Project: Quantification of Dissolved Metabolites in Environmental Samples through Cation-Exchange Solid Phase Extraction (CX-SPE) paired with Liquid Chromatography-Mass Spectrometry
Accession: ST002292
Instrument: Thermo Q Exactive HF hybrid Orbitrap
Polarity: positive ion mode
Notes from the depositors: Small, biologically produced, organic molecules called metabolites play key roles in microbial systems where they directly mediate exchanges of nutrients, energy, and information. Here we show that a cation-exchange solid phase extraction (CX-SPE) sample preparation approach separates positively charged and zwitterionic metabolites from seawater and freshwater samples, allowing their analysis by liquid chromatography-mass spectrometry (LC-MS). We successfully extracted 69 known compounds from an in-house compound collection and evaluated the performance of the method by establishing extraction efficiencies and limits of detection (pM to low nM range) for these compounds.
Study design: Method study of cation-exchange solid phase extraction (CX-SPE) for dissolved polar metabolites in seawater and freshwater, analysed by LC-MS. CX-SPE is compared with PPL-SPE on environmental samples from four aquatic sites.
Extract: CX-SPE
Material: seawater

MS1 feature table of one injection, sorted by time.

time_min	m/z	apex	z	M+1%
10.05	281.150	1.9e4	-	-
10.05	243.150	1.8e4	-	-
10.05	319.055	1.6e4	-	-
10.06	128.057	4.4e4	-	-
10.06	355.935	3.2e4	-	-
10.06	242.223	2.4e4	-	-
10.06	452.322	1.9e4	-	-
10.06	371.092	1.7e4	-	-
10.06	532.439	1.6e4	-	-
10.08	122.097	9.0e4	-	-
10.08	146.118	5.8e4	-	-
10.08	400.888	2.5e4	-	-
10.08	348.134	2.3e4	-	-
10.08	525.106	1.6e4	-	-
10.09	120.066	1.1e5	-	-
10.09	275.991	6.1e4	-	-
10.09	352.047	3.5e4	-	-
10.09	313.143	3.1e4	-	-
10.09	142.123	2.3e4	-	-
10.09	173.071	2.1e4	-	-
10.09	316.015	1.9e4	-	-
10.09	372.961	1.8e4	-	-
10.09	233.915	1.7e4	-	-
10.09	230.150	1.4e4	-	-
10.11	107.050	5.5e4	-	-
10.11	487.079	3.3e4	-	-
10.11	224.100	2.1e4	-	-
10.11	407.050	1.7e4	-	-
10.13	98.985	1.8e4	-	-
10.13	149.060	1.8e4	-	-
10.13	180.044	1.5e4	-	-
10.13	235.913	1.4e4	-	-
10.14	106.053	4.0e4	-	-
10.14	385.197	1.4e4	-	-
10.17	239.026	4.5e4	-	-
10.19	157.170	2.5e4	-	-
10.19	217.089	1.9e4	-	-
10.20	140.118	1.1e5	-	-
10.20	166.098	1.1e5	-	-
10.20	167.093	1.1e5	-	-
